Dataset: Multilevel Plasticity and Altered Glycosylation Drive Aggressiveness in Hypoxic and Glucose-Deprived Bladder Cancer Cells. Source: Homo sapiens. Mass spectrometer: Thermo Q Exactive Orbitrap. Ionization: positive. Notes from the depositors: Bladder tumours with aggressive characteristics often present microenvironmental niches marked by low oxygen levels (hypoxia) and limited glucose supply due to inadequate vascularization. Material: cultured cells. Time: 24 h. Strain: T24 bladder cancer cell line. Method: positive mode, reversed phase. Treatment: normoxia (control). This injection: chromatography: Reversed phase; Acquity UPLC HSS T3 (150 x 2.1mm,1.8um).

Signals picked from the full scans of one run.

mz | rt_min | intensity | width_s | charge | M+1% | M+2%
117.006 | 4.30 | 5.7e4 | 22 | - | - | -
164.126 | 4.32 | 6.3e4 | 86 | - | - | -
147.034 | 4.35 | 1.3e5 | 192 | - | - | -
113.960 | 4.35 | 1.3e5 | 49 | - | - | -
154.984 | 4.35 | 1.1e5 | 51 | - | - | -
281.094 | 4.35 | 8.9e4 | 66 | - | - | -
166.991 | 4.35 | 8.6e4 | 255 | - | - | -
125.981 | 4.35 | 6.1e4 | 9 | - | - | -
172.018 | 4.35 | 5.9e4 | 9 | - | - | -
202.102 | 4.35 | 5.5e4 | 13 | - | - | -
149.017 | 4.35 | 5.2e4 | 8 | - | - | -
152.039 | 4.37 | 9.3e4 | 365 | - | - | -
149.953 | 4.37 | 7.2e4 | 66 | - | - | -
89.060 | 4.37 | 7.0e4 | 23 | - | - | -
117.091 | 4.37 | 6.1e4 | 20 | - | - | -
206.117 | 4.37 | 5.8e4 | 24 | - | - | -
183.982 | 4.37 | 5.7e4 | 16 | - | - | -
110.016 | 4.37 | 5.5e4 | 13 | - | - | -
129.959 | 4.39 | 2.7e5 | 302 | - | - | -
266.172 | 4.39 | 2.3e5 | 6 | - | - | -
198.185 | 4.39 | 2.1e5 | 6 | - | - | -
323.164 | 4.39 | 1.9e5 | 6 | - | - | -
136.016 | 4.39 | 1.9e5 | 23 | - | - | -
182.599 | 4.39 | 1.8e5 | 6 | - | - | -
135.980 | 4.39 | 1.6e5 | 9 | - | - | -
180.175 | 4.39 | 1.5e5 | 6 | - | - | -
136.038 | 4.39 | 1.3e5 | 35 | - | - | -
208.169 | 4.39 | 1.1e5 | 6 | - | - | -
113.977 | 4.39 | 9.9e4 | 16 | - | - | -
181.159 | 4.39 | 9.7e4 | 18 | - | - | -
155.010 | 4.39 | 7.9e4 | 18 | - | - | -
83.086 | 4.39 | 7.6e4 | 33 | - | - | -
163.148 | 4.41 | 8.3e4 | 11 | - | - | -
156.138 | 4.41 | 7.7e4 | 143 | - | - | -
156.994 | 4.41 | 6.1e4 | 27 | - | - | -
397.306 | 4.43 | 1.3e5 | 6 | - | - | -
189.110 | 4.43 | 6.9e4 | 15 | - | - | -
252.091 | 4.43 | 6.6e4 | 5 | - | - | -
213.983 | 4.43 | 6.2e4 | 11 | - | - | -
268.063 | 4.45 | 1.1e5 | 8 | - | - | -
